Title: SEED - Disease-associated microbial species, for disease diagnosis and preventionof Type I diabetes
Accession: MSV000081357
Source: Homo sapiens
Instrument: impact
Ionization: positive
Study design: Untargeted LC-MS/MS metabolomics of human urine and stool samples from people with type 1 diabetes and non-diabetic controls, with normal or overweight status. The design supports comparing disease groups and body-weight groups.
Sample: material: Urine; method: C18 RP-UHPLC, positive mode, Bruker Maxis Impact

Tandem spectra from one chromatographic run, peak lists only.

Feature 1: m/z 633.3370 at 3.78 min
m/z | RA
633.337 | 100.0
630.329 | 55.0
630.830 | 34.3
631.331 | 14.8
133.085 | 6.4
437.235 | 5.2
631.833 | 5.1
393.208 | 4.6
89.060 | 4.5
481.261 | 3.9
349.182 | 3.3
305.156 | 3.2
261.129 | 3.0
177.112 | 2.3
525.285 | 2.1
608.316 | 1.9
217.105 | 1.9
608.817 | 1.3
609.310 | 1.2

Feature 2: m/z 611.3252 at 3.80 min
m/z | RA
611.324 | 100.0
608.315 | 55.0
608.817 | 32.9
609.317 | 15.2
133.085 | 9.4
89.060 | 7.9
437.234 | 6.3
393.208 | 5.3
481.260 | 4.7
609.820 | 4.6
349.181 | 4.0
305.156 | 3.5
261.130 | 3.0
525.285 | 2.9
177.112 | 2.8
586.301 | 2.6
217.104 | 2.2
87.045 | 1.9
155.070 | 1.6
586.804 | 1.6
111.044 | 1.5
438.237 | 1.3

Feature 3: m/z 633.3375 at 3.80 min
m/z | RA
633.337 | 100.0
630.328 | 58.9
630.830 | 35.3
631.331 | 17.0
133.085 | 5.6
631.832 | 5.4
437.234 | 4.5
393.208 | 4.1
89.060 | 4.1
481.259 | 3.5
349.182 | 3.4
305.156 | 3.0
261.130 | 2.8
608.314 | 2.5
525.286 | 1.8
217.104 | 1.8
177.111 | 1.8
608.817 | 1.6

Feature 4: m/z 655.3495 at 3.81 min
m/z | RA
655.350 | 100.0
652.341 | 56.7
652.842 | 37.0
653.343 | 18.1
133.085 | 7.8
437.234 | 7.1
481.260 | 6.2
393.207 | 5.8
653.844 | 5.6
89.060 | 5.6
349.181 | 4.7
305.155 | 4.1
525.285 | 3.4
261.130 | 3.2
177.112 | 2.7
630.328 | 2.0
217.104 | 1.8
569.313 | 1.6
287.147 | 1.5
482.263 | 1.5
87.044 | 1.3
155.069 | 1.3

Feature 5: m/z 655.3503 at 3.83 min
m/z | RA
655.350 | 100.0
652.341 | 64.2
652.843 | 40.6
653.343 | 20.1
133.085 | 7.4
653.845 | 6.3
89.060 | 5.4
437.234 | 5.1
481.260 | 4.7
393.208 | 4.6
349.181 | 3.9
305.156 | 3.9
261.130 | 3.2
177.111 | 2.5
525.284 | 2.3
217.104 | 2.2
630.330 | 1.9
630.830 | 1.4

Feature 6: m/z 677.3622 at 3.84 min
m/z | RA
677.363 | 100.0
674.354 | 53.2
674.856 | 35.1
675.358 | 17.0
133.085 | 8.2
437.234 | 7.2
481.259 | 6.8
393.208 | 6.2
675.858 | 5.6
89.060 | 5.2
349.182 | 4.9
305.156 | 4.7
525.286 | 4.3
177.112 | 3.0
261.129 | 2.9
569.313 | 2.2
365.135 | 2.1
217.104 | 1.7
652.342 | 1.6
438.237 | 1.4
87.044 | 1.4
653.336 | 1.3

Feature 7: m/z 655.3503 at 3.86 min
m/z | RA
655.350 | 100.0
652.341 | 56.7
652.843 | 37.2
653.344 | 18.1
133.085 | 6.9
437.233 | 5.7
653.845 | 5.4
481.260 | 4.9
89.060 | 4.7
393.208 | 4.6
349.182 | 3.6
305.156 | 3.4
525.286 | 3.4
261.129 | 3.0
177.111 | 2.2
630.329 | 1.8
217.104 | 1.8
569.313 | 1.5
482.263 | 1.3
87.044 | 1.3
630.829 | 1.2
438.237 | 1.2

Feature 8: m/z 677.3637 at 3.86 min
m/z | RA
677.363 | 100.0
674.354 | 52.8
674.856 | 36.1
675.357 | 17.5
133.085 | 7.5
675.859 | 5.6
89.060 | 5.4
437.234 | 5.0
481.259 | 4.5
393.208 | 4.1
349.182 | 3.8
305.156 | 3.5
525.286 | 2.9
177.111 | 2.7
261.130 | 2.6
217.104 | 1.7
365.135 | 1.4
652.341 | 1.4
569.312 | 1.3
87.044 | 1.2
482.263 | 1.1

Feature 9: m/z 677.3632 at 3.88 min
m/z | RA
677.363 | 100.0
674.354 | 50.0
674.856 | 34.4
675.357 | 16.4
133.085 | 7.2
437.234 | 5.8
89.060 | 5.4
481.260 | 5.4
675.858 | 5.4
393.208 | 4.5
349.181 | 3.9
525.286 | 3.7
305.155 | 3.5
261.130 | 2.8
177.111 | 2.5
569.311 | 1.8
217.104 | 1.6
652.340 | 1.4
87.044 | 1.2
482.264 | 1.2
438.236 | 1.1
653.337 | 1.0

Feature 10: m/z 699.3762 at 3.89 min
m/z | RA
699.376 | 100.0
696.367 | 43.8
696.869 | 32.3
697.370 | 15.1
133.085 | 9.7
437.234 | 6.3
481.260 | 5.9
89.060 | 5.6
697.872 | 5.0
393.208 | 4.3
349.182 | 4.3
525.286 | 3.8
305.156 | 3.6
177.112 | 3.2
261.129 | 3.1
569.312 | 2.0
217.104 | 1.7
482.261 | 1.4
287.148 | 1.4
438.237 | 1.3
243.122 | 1.2
87.044 | 1.1

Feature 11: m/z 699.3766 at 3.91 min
m/z | RA
699.376 | 100.0
696.367 | 40.7
696.869 | 28.8
697.369 | 14.3
133.085 | 7.4
437.234 | 5.5
481.260 | 5.4
89.060 | 5.2
697.871 | 4.7
393.208 | 4.3
525.286 | 4.1
349.181 | 4.0
305.155 | 3.5
261.130 | 2.6
177.112 | 2.5
569.314 | 2.3
217.104 | 1.4
482.263 | 1.3
87.044 | 1.2
438.238 | 1.1
674.356 | 1.0
526.288 | 1.0

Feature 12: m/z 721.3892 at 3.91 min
m/z | RA
721.389 | 100.0
718.381 | 37.4
718.882 | 27.2
719.382 | 14.3
133.085 | 10.0
481.259 | 7.2
437.234 | 6.6
719.883 | 5.9
89.060 | 5.9
525.285 | 5.4
393.208 | 5.3
349.182 | 5.1
177.112 | 4.4
305.155 | 3.9
569.311 | 3.4
261.130 | 2.9
613.340 | 1.7
217.104 | 1.7
87.044 | 1.5
526.289 | 1.4
482.259 | 1.4
438.236 | 1.4

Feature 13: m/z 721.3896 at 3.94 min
m/z | RA
721.389 | 100.0
718.381 | 36.5
718.882 | 27.0
719.383 | 13.8
133.086 | 9.3
437.234 | 5.9
89.060 | 5.8
481.260 | 5.7
719.885 | 5.4
525.287 | 4.7
393.207 | 4.5
349.181 | 4.2
305.156 | 3.5
177.111 | 3.3
569.311 | 2.7
261.130 | 2.6
217.104 | 1.6
482.264 | 1.4
613.338 | 1.2
287.147 | 1.2
87.045 | 1.2
438.236 | 1.1

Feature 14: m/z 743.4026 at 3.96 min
m/z | RA
743.402 | 100.0
740.393 | 33.8
740.895 | 26.7
741.396 | 14.2
133.085 | 10.6
89.060 | 6.6
481.260 | 5.8
437.233 | 5.8
741.898 | 5.0
393.208 | 5.0
525.286 | 4.9
177.112 | 4.4
349.181 | 4.3
305.156 | 3.9
569.311 | 3.6
261.129 | 2.2
613.337 | 1.8
217.105 | 1.7
482.263 | 1.5
87.044 | 1.4
526.291 | 1.4
155.070 | 1.2

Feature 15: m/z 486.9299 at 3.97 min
m/z | RA
277.094 | 100.0
437.233 | 91.8
481.260 | 81.1
133.085 | 75.8
393.208 | 64.1
89.060 | 49.5
349.181 | 42.5
251.078 | 42.3
233.070 | 39.2
259.084 | 33.0
305.154 | 32.7
261.111 | 30.0
359.165 | 29.3
484.301 | 27.3
485.274 | 27.1
277.138 | 26.4
359.197 | 24.4
482.267 | 22.3
279.158 | 21.9
438.238 | 19.9
217.101 | 19.6
321.124 | 19.3

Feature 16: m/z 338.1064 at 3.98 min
m/z | RA
247.086 | 100.0
338.107 | 92.5
336.184 | 79.9
320.220 | 47.7
305.061 | 47.0
277.094 | 44.5
259.088 | 44.0
241.072 | 43.6
265.093 | 43.0
335.179 | 42.8
229.076 | 39.1
323.073 | 34.8
105.033 | 29.3
294.919 | 29.1
179.005 | 28.9
336.242 | 28.6
137.060 | 26.5
321.213 | 26.5
300.230 | 26.3
147.115 | 25.6
249.038 | 25.6
149.105 | 25.4

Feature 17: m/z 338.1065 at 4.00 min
m/z | RA
338.106 | 100.0
130.064 | 67.7
247.083 | 56.7
336.187 | 52.1
229.075 | 40.9
320.187 | 34.4
320.220 | 28.8
211.064 | 27.4
322.199 | 27.2
197.012 | 26.3
265.092 | 24.4
302.211 | 22.6
304.189 | 22.2
336.236 | 22.1
180.103 | 21.2
105.033 | 21.1
176.070 | 19.8
179.002 | 19.3
318.203 | 19.1
215.024 | 18.7
84.960 | 18.1
218.154 | 17.9

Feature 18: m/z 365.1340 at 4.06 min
m/z | RA
365.137 | 100.0
349.247 | 74.3
363.176 | 35.9
363.209 | 26.4
331.239 | 24.5
274.212 | 21.3
349.195 | 19.0
107.050 | 17.4
167.069 | 14.3
125.082 | 13.6
249.114 | 13.5
126.090 | 13.0
225.107 | 13.0
346.234 | 12.6
347.182 | 12.1
192.102 | 10.7
165.056 | 10.0
133.064 | 9.9
147.081 | 8.9
179.152 | 8.8
124.077 | 8.7
303.245 | 8.5

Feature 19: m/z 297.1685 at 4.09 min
m/z | RA
285.157 | 100.0
124.075 | 55.8
211.122 | 45.3
164.068 | 40.7
110.060 | 40.0
136.075 | 37.7
125.082 | 31.0
283.142 | 30.2
286.161 | 29.9
126.090 | 29.4
215.021 | 27.9
269.125 | 25.9
83.085 | 24.2
271.144 | 21.4
225.138 | 20.8
197.010 | 18.4
221.200 | 17.6
180.102 | 17.5
270.135 | 15.7
105.034 | 14.1
179.000 | 13.6
212.126 | 11.6

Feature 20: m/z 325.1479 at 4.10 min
m/z | RA
323.180 | 100.0
249.142 | 37.9
301.096 | 29.7
283.083 | 21.5
307.234 | 19.3
305.218 | 18.6
257.102 | 15.7
307.192 | 14.2
288.197 | 12.9
135.080 | 12.8
126.090 | 12.7
306.206 | 12.6
124.075 | 12.4
109.101 | 11.7
125.082 | 10.5
119.082 | 10.0
215.028 | 9.9
195.185 | 9.7
110.060 | 9.4
151.119 | 9.0
239.094 | 8.1
289.227 | 8.0

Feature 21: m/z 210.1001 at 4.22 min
m/z | RA
105.034 | 100.0
149.059 | 33.0
203.095 | 31.0
174.982 | 29.1
201.079 | 17.7
95.049 | 16.4
133.017 | 16.0
156.974 | 13.8
184.968 | 12.6
77.039 | 12.3
150.062 | 12.1
185.086 | 11.5
175.062 | 10.1
147.032 | 9.3
115.005 | 8.9
157.053 | 8.3
106.037 | 7.9
138.964 | 7.8
84.959 | 7.4
151.028 | 7.4
98.976 | 7.3
141.022 | 6.0

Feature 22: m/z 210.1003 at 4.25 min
m/z | RA
105.032 | 100.0
174.982 | 49.2
149.060 | 40.5
156.974 | 33.3
184.967 | 24.6
138.963 | 13.7
203.096 | 9.6
84.960 | 9.4
95.048 | 9.3
81.071 | 9.0
105.070 | 9.0
56.968 | 7.2
106.037 | 6.6
176.982 | 6.2
122.968 | 6.2
93.070 | 6.0
199.052 | 5.6
115.005 | 5.4
91.054 | 5.4
151.122 | 5.0
158.985 | 5.0
203.036 | 5.0

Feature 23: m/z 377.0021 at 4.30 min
m/z | RA
263.882 | 100.0
114.127 | 58.5
261.884 | 56.0
265.879 | 38.8
149.059 | 9.8
375.177 | 9.5
264.885 | 7.6
375.218 | 7.4
266.883 | 4.2
115.130 | 4.0
83.087 | 3.8
262.888 | 3.7
105.032 | 3.1
374.236 | 2.2
184.966 | 2.1

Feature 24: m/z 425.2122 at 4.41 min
m/z | RA
425.213 | 100.0
423.229 | 37.1
423.197 | 36.3
423.276 | 21.2
422.261 | 16.3
245.065 | 10.1
209.077 | 9.3
163.072 | 8.9
301.188 | 8.4
180.100 | 7.8
231.053 | 7.5
263.075 | 7.1
353.246 | 7.1
125.096 | 7.0
107.084 | 6.6
165.089 | 6.5
215.022 | 6.5
351.209 | 6.3
405.276 | 6.3
371.255 | 5.8
135.080 | 5.8
352.223 | 5.1

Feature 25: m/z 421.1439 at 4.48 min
m/z | RA
421.144 | 100.0
419.237 | 22.6
261.103 | 4.8
269.174 | 4.0
109.100 | 3.8
149.132 | 3.8
105.033 | 3.6
155.105 | 2.9
125.096 | 2.5
229.069 | 2.3
135.115 | 2.3
229.142 | 2.2
133.099 | 2.1
107.085 | 2.1
215.020 | 2.1
173.115 | 2.1
418.227 | 2.0
333.092 | 2.0
159.114 | 1.9
262.179 | 1.8
418.263 | 1.8
245.138 | 1.8

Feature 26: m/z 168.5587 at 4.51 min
m/z | RA
105.035 | 100.0
84.960 | 41.9
95.049 | 29.7
77.039 | 27.5
112.990 | 15.5
102.969 | 12.8
133.016 | 11.9
115.004 | 11.4
151.026 | 11.4
149.011 | 8.2
106.047 | 5.6
81.071 | 5.0
56.967 | 4.8
97.004 | 4.7

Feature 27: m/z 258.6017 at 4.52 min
m/z | RA
105.033 | 100.0
215.021 | 56.3
197.011 | 41.3
163.075 | 38.5
179.001 | 24.9
160.990 | 15.6
106.037 | 9.9
164.080 | 5.7
95.049 | 5.2
198.014 | 4.8
216.025 | 4.2
211.027 | 3.9
229.036 | 3.6
151.026 | 2.8
233.032 | 2.5
115.005 | 2.4
193.015 | 2.3
234.950 | 2.3
209.068 | 2.2
77.039 | 2.1

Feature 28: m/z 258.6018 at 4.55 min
m/z | RA
105.033 | 100.0
215.021 | 51.1
197.011 | 44.8
163.074 | 32.4
179.001 | 28.7
160.989 | 12.7
106.038 | 12.2
198.014 | 4.8
216.025 | 4.5
95.050 | 4.3
211.026 | 4.1
164.077 | 3.8
233.031 | 3.7
77.040 | 3.4
112.990 | 3.3
191.056 | 3.2
234.949 | 2.9
117.001 | 2.8
131.001 | 2.7
209.069 | 2.5
219.016 | 2.1
180.008 | 2.1

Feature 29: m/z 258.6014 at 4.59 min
m/z | RA
215.021 | 100.0
197.011 | 75.8
105.033 | 75.5
179.000 | 48.0
160.990 | 24.1
163.075 | 23.2
216.024 | 9.5
233.030 | 7.3
106.036 | 7.0
191.058 | 6.0
198.014 | 5.9
112.990 | 3.7
164.077 | 3.5
209.069 | 3.3
189.042 | 3.2
173.048 | 3.2
95.049 | 3.2
131.001 | 3.1
117.000 | 3.0
180.004 | 2.9
133.016 | 2.6
115.006 | 2.6

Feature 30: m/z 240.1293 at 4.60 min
m/z | RA
105.033 | 100.0
163.074 | 22.9
106.037 | 10.3
95.049 | 5.2
77.039 | 3.2
164.077 | 3.0

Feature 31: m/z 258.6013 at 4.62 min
m/z | RA
215.021 | 100.0
105.033 | 85.4
197.011 | 83.2
179.001 | 53.0
163.074 | 29.4
160.990 | 26.7
216.024 | 8.0
106.036 | 7.7
198.016 | 7.1
131.001 | 5.4
233.032 | 5.0
191.057 | 4.8
164.077 | 4.7
95.048 | 4.1
207.051 | 4.1
112.989 | 4.0
77.039 | 3.5
189.042 | 3.3
117.000 | 3.0
133.017 | 3.0
234.948 | 2.8
149.011 | 2.7

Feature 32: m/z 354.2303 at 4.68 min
m/z | RA
354.231 | 100.0
352.214 | 37.7
307.237 | 19.5
247.083 | 14.9
229.094 | 14.6
287.112 | 13.7
351.186 | 13.1
305.125 | 11.2
269.104 | 10.7
335.268 | 10.3
217.074 | 9.2
251.093 | 8.2
135.115 | 7.7
291.106 | 6.7
109.101 | 6.6
151.111 | 6.5
289.225 | 6.3
336.258 | 5.9
259.122 | 5.7
233.068 | 5.6
257.066 | 5.6
231.079 | 5.5

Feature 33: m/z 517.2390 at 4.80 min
m/z | RA
185.094 | 100.0
515.259 | 78.6
515.313 | 77.4
351.193 | 72.2
261.109 | 69.4
245.117 | 65.4
135.116 | 53.3
199.111 | 51.4
187.109 | 48.5
173.095 | 47.2
133.100 | 42.3
233.078 | 41.3
379.184 | 40.9
180.102 | 38.3
159.117 | 37.7
514.356 | 37.5
95.049 | 36.6
333.178 | 36.6
213.090 | 34.6
249.124 | 34.0
471.182 | 33.0
237.125 | 32.3

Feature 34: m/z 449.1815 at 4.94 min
m/z | RA
449.181 | 100.0
278.137 | 98.0
204.042 | 93.6
128.143 | 61.7
124.086 | 56.9
447.235 | 55.7
154.097 | 54.9
447.269 | 51.5
150.054 | 50.6
134.059 | 50.0
216.135 | 31.7
234.220 | 27.9
218.152 | 27.1
172.131 | 26.6
133.062 | 25.2
225.111 | 24.6
95.059 | 24.0
391.294 | 19.2
99.080 | 18.3
154.120 | 18.1
186.033 | 17.7
447.318 | 17.5

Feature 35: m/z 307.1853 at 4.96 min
m/z | RA
235.083 | 100.0
307.186 | 69.9
291.243 | 50.7
217.073 | 32.1
305.172 | 24.7
262.215 | 19.4
246.181 | 16.5
263.211 | 14.5
245.064 | 12.2
199.059 | 12.0
81.071 | 10.0
95.081 | 9.3
207.184 | 9.3
105.032 | 8.6
105.071 | 8.2
135.081 | 8.2
133.097 | 7.7
159.115 | 7.7
148.074 | 7.3
263.246 | 7.2
288.227 | 7.1
145.099 | 7.1

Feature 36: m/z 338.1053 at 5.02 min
m/z | RA
336.253 | 100.0
338.104 | 99.8
290.208 | 78.7
289.128 | 62.1
276.193 | 38.7
215.021 | 35.0
318.242 | 31.2
319.271 | 28.1
79.054 | 27.9
319.206 | 27.3
335.269 | 25.8
245.071 | 25.7
149.094 | 25.1
294.206 | 23.4
319.241 | 23.2
163.050 | 22.9
125.095 | 22.3
336.176 | 21.6
135.079 | 21.0
168.135 | 20.8
178.122 | 20.6
193.075 | 20.3

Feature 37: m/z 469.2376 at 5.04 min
m/z | RA
469.238 | 100.0
261.107 | 61.9
467.224 | 39.9
467.254 | 36.1
467.349 | 30.4
467.304 | 26.0
466.249 | 22.4
466.284 | 17.1
133.062 | 16.8
172.133 | 16.2
466.340 | 15.7
233.074 | 15.2
262.112 | 11.6
95.085 | 11.3
133.102 | 10.9
247.082 | 10.7
225.108 | 9.7
267.116 | 9.4
268.227 | 9.3
449.335 | 9.2
319.115 | 8.9
280.226 | 8.5

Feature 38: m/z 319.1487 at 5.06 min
m/z | RA
319.148 | 100.0
245.065 | 15.1
149.057 | 13.9
197.114 | 13.8
107.085 | 12.4
261.106 | 10.5
305.255 | 10.3
303.246 | 9.9
133.099 | 8.6
93.072 | 8.5
151.065 | 8.5
105.033 | 8.4
239.146 | 8.1
95.086 | 7.4
317.163 | 7.4
317.251 | 7.3
259.124 | 7.1
179.000 | 7.0
135.075 | 6.9
247.089 | 6.6
109.100 | 6.5
147.115 | 6.4

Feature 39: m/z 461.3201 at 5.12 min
m/z | RA
461.319 | 100.0
149.058 | 33.2
459.295 | 20.4
459.233 | 18.8
149.022 | 16.3
170.116 | 14.3
227.129 | 8.4
105.033 | 8.3
107.084 | 7.2
391.290 | 7.1
446.321 | 6.3
261.105 | 6.1
233.072 | 6.0
458.321 | 5.7
259.152 | 5.1
417.158 | 4.8
125.097 | 4.8
241.141 | 4.8
168.114 | 4.7
171.118 | 4.7
263.077 | 4.6
121.101 | 4.4

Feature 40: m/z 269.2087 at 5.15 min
m/z | RA
267.154 | 100.0
237.099 | 50.9
249.143 | 29.9
215.021 | 21.7
197.012 | 16.4
219.088 | 15.8
93.072 | 15.3
81.071 | 13.8
159.115 | 13.6
91.054 | 13.3
121.098 | 12.6
105.069 | 12.4
201.079 | 11.1
245.065 | 11.1
242.210 | 10.8
238.102 | 10.4
109.100 | 10.1
221.198 | 9.4
241.071 | 9.0
119.084 | 8.7
171.117 | 8.6
107.083 | 8.5

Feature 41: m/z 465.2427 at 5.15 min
m/z | RA
128.142 | 100.0
465.243 | 83.7
463.262 | 46.9
282.239 | 46.5
245.076 | 40.5
172.131 | 40.4
463.229 | 30.3
154.121 | 27.5
462.317 | 22.2
463.298 | 19.9
446.323 | 19.7
463.198 | 18.4
149.058 | 13.5
159.116 | 13.5
161.131 | 11.5
462.242 | 11.0
403.174 | 9.8
109.101 | 9.8
413.304 | 9.6
249.110 | 9.3
305.137 | 9.3
399.147 | 9.1

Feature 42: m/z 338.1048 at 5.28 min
m/z | RA
180.100 | 100.0
338.103 | 21.5
319.274 | 20.3
240.050 | 18.0
222.044 | 14.9
242.068 | 13.7
124.075 | 11.8
336.183 | 11.8
258.063 | 8.9
336.220 | 8.4
181.105 | 8.0
138.089 | 7.8
224.056 | 7.2
107.085 | 6.8
215.018 | 6.8
133.101 | 6.4
320.278 | 6.1
95.085 | 6.1
329.112 | 6.0
294.202 | 5.5
204.032 | 5.4
245.072 | 5.1

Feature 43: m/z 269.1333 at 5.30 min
m/z | RA
267.155 | 100.0
228.144 | 27.8
249.142 | 22.9
237.150 | 21.5
81.070 | 12.7
219.136 | 12.4
107.086 | 12.1
246.156 | 11.7
215.017 | 11.1
95.086 | 10.8
97.063 | 10.7
133.103 | 10.6
133.018 | 10.1
128.984 | 9.7
197.012 | 9.2
193.121 | 9.0
110.976 | 8.6
145.099 | 8.6
197.045 | 8.3
171.114 | 8.2
159.115 | 7.9
131.084 | 7.8

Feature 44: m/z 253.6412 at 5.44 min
m/z | RA
251.245 | 100.0
153.053 | 13.5
139.038 | 11.1
166.120 | 8.7
131.087 | 8.2
165.136 | 7.5
105.036 | 7.3
152.129 | 7.3
209.109 | 6.7
231.085 | 6.4
121.099 | 6.3
95.084 | 5.9
145.100 | 5.8
105.071 | 5.4
135.043 | 5.2
93.070 | 5.2
147.117 | 5.2
159.030 | 5.2
163.070 | 5.1
234.945 | 5.0
251.203 | 4.9
109.100 | 4.8

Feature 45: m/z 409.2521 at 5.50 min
m/z | RA
409.252 | 100.0
407.239 | 14.9
353.195 | 8.7
406.331 | 8.2
407.198 | 7.9
385.188 | 7.6
371.205 | 7.4
367.174 | 6.7
407.327 | 5.8
269.135 | 4.5
389.221 | 4.3
357.272 | 4.2
349.165 | 3.9
245.068 | 3.7
112.073 | 3.7
109.100 | 3.6
229.074 | 3.4
245.104 | 3.3
351.162 | 3.3
133.099 | 3.2
263.079 | 3.2
159.114 | 3.1

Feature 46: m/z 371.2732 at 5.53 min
m/z | RA
371.273 | 100.0
369.258 | 12.6
357.277 | 6.1
161.131 | 5.8
147.115 | 5.5
133.097 | 4.4
369.222 | 4.1
119.083 | 4.0
175.146 | 4.0
201.161 | 3.9
121.099 | 3.9
147.040 | 3.8
351.186 | 3.7
187.145 | 3.7
215.177 | 3.5
149.129 | 3.4
95.085 | 3.2
105.069 | 3.2
149.061 | 3.2
135.115 | 3.1
245.069 | 3.1
355.261 | 3.1

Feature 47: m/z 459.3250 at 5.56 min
m/z | RA
459.325 | 100.0
457.314 | 12.6
457.369 | 2.6
457.256 | 2.5
298.270 | 1.4
456.266 | 1.3
109.100 | 1.2
161.130 | 1.1
415.275 | 1.1
441.317 | 1.0
105.071 | 1.0
121.098 | 0.9
158.091 | 0.9
159.116 | 0.8
135.116 | 0.8
175.116 | 0.7
369.191 | 0.7
425.306 | 0.7
263.076 | 0.7
139.110 | 0.7
261.108 | 0.7
357.275 | 0.7

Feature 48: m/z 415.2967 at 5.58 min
m/z | RA
413.263 | 100.0
415.298 | 36.2

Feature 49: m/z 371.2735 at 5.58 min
m/z | RA
371.274 | 100.0
145.100 | 36.9
309.255 | 33.9
353.198 | 26.2
355.260 | 17.9
147.116 | 16.8
337.251 | 14.1
335.185 | 13.0
161.131 | 12.5
149.131 | 12.5
109.100 | 11.9
159.117 | 11.9
369.194 | 11.8
369.259 | 11.4
121.099 | 11.4
199.147 | 11.0
213.162 | 10.7
133.100 | 9.6
351.186 | 8.1
227.177 | 7.1
215.178 | 7.0
201.161 | 7.0

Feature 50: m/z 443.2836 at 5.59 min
m/z | RA
443.285 | 100.0
401.252 | 9.0
429.227 | 8.6
392.745 | 6.0
392.247 | 5.6
355.261 | 5.5
441.316 | 5.4
153.099 | 4.4
425.270 | 4.3
401.751 | 4.3
150.075 | 4.1
309.255 | 4.0
235.105 | 3.9
147.115 | 3.5
149.132 | 3.4
430.234 | 3.3
441.220 | 3.2
107.085 | 2.8
440.346 | 2.5
215.176 | 2.5
109.101 | 2.5
410.257 | 2.5

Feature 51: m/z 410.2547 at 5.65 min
m/z | RA
355.260 | 100.0
309.255 | 87.1
145.100 | 37.4
401.250 | 34.0
337.249 | 26.9
392.245 | 25.7
215.177 | 25.6
356.263 | 22.7
401.752 | 21.7
310.258 | 19.1
149.131 | 18.8
373.270 | 18.5
392.746 | 18.0
147.116 | 17.0
199.147 | 16.3
213.162 | 12.0
159.115 | 11.1
245.151 | 10.5
319.237 | 10.4
201.160 | 10.3
133.100 | 9.4
109.101 | 9.3

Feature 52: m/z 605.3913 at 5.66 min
m/z | RA
409.247 | 100.0
401.249 | 87.0
410.254 | 59.5
392.245 | 59.3
418.251 | 51.9
401.750 | 46.5
400.242 | 46.0
355.260 | 45.2
409.748 | 39.8
605.389 | 38.1
309.255 | 33.1
445.223 | 32.9
410.757 | 32.1
426.252 | 29.0
418.754 | 25.5
373.270 | 25.4
447.236 | 25.2
392.749 | 23.4
400.742 | 19.5
603.375 | 18.3
402.254 | 16.5
365.133 | 16.2

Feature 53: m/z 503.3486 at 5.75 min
m/z | RA
503.350 | 100.0
501.335 | 45.8
317.168 | 3.9
444.306 | 3.9
261.108 | 3.6
500.340 | 3.4
119.085 | 3.3
149.058 | 2.4
259.126 | 2.3
437.191 | 2.1
245.066 | 2.0
107.085 | 1.9
337.248 | 1.9
371.209 | 1.8
135.117 | 1.8
335.172 | 1.7
486.362 | 1.7
445.308 | 1.7
447.300 | 1.4
135.078 | 1.4
133.098 | 1.3
485.318 | 1.3

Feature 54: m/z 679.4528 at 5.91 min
m/z | RA
679.454 | 100.0
365.132 | 29.2
677.438 | 17.0
337.100 | 16.1
367.207 | 7.9
365.224 | 6.8
366.138 | 6.5
335.218 | 6.3
365.193 | 3.6
288.287 | 3.3
369.193 | 3.3
415.279 | 3.1
338.103 | 3.0
363.119 | 2.6
337.230 | 2.3
363.211 | 2.1
371.209 | 2.0
676.439 | 1.9
366.220 | 1.7
357.274 | 1.5
367.146 | 1.5
336.220 | 1.4

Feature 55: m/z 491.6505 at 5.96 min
m/z | RA
334.093 | 100.0
149.058 | 64.0
105.033 | 41.5
475.102 | 34.1
371.077 | 15.1
335.096 | 14.3
476.105 | 10.2
215.020 | 9.9
389.087 | 9.5
285.062 | 8.9
197.010 | 8.1
267.051 | 7.6
150.062 | 7.0
179.000 | 5.3
106.036 | 3.7
345.061 | 3.6
372.080 | 3.1
160.990 | 2.7
273.075 | 2.7
477.106 | 2.4
336.090 | 2.1
249.041 | 2.1

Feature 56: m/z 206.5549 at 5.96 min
m/z | RA
105.033 | 100.0
197.010 | 99.8
179.000 | 76.7
160.989 | 37.9
77.038 | 20.4
95.049 | 16.9
106.037 | 11.7
117.000 | 10.0
198.016 | 4.6
199.038 | 4.4
184.002 | 3.9
56.966 | 3.2
202.013 | 2.9

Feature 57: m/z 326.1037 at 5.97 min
m/z | RA
149.058 | 100.0
105.033 | 83.9
199.043 | 14.3
150.061 | 7.4
225.059 | 7.1
181.032 | 5.8
106.037 | 5.4
303.068 | 5.3
207.048 | 5.2
95.049 | 2.9
201.041 | 2.6
163.023 | 2.5
200.044 | 2.3
226.060 | 2.2
77.039 | 2.1

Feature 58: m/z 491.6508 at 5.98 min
m/z | RA
334.093 | 100.0
149.058 | 66.0
105.033 | 43.5
475.102 | 34.3
371.076 | 14.6
335.096 | 14.1
215.020 | 10.0
476.105 | 9.8
389.086 | 9.6
285.061 | 9.0
197.010 | 7.9
267.051 | 7.9
150.062 | 7.4
179.000 | 5.5
345.061 | 3.9
106.036 | 3.5
372.080 | 3.0
160.989 | 2.9
273.075 | 2.6
336.091 | 2.5
249.041 | 2.2
477.107 | 2.1

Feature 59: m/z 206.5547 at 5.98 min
m/z | RA
197.010 | 100.0
105.034 | 89.2
179.000 | 52.1
160.990 | 32.3
95.049 | 13.9
117.000 | 13.6
77.038 | 12.9
106.037 | 5.0
56.967 | 4.9
198.013 | 4.4
165.992 | 4.3
147.981 | 4.1
184.003 | 3.7
180.009 | 3.1
199.050 | 2.4
79.056 | 2.4
105.006 | 2.3

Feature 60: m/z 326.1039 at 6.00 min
m/z | RA
149.058 | 100.0
105.033 | 79.2
199.043 | 12.7
225.059 | 11.0
150.062 | 8.9
303.067 | 5.6
106.036 | 5.4
181.032 | 5.2
95.048 | 4.9
207.049 | 3.7
77.039 | 3.0
201.041 | 2.4
200.043 | 2.3
251.076 | 2.1
163.020 | 2.1

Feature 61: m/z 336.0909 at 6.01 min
m/z | RA
105.033 | 100.0
149.058 | 87.0
215.020 | 59.4
197.010 | 48.6
179.000 | 31.5
160.989 | 15.6
150.062 | 12.1
106.036 | 8.6
285.062 | 8.0
267.051 | 6.8
95.048 | 5.5
216.024 | 4.7
77.039 | 4.1
233.030 | 3.7
198.013 | 3.5
151.064 | 3.4
180.003 | 2.4

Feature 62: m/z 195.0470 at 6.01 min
m/z | RA
105.037 | 100.0
178.998 | 40.9
77.038 | 35.5
95.049 | 33.0
160.990 | 23.1
116.998 | 19.1
107.050 | 19.0
184.001 | 14.1
123.041 | 11.2
135.043 | 10.0

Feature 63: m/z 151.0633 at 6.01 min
m/z | RA
105.035 | 100.0
95.049 | 29.7
77.039 | 26.4
149.058 | 15.7
106.038 | 11.7
96.052 | 3.3
78.042 | 2.3
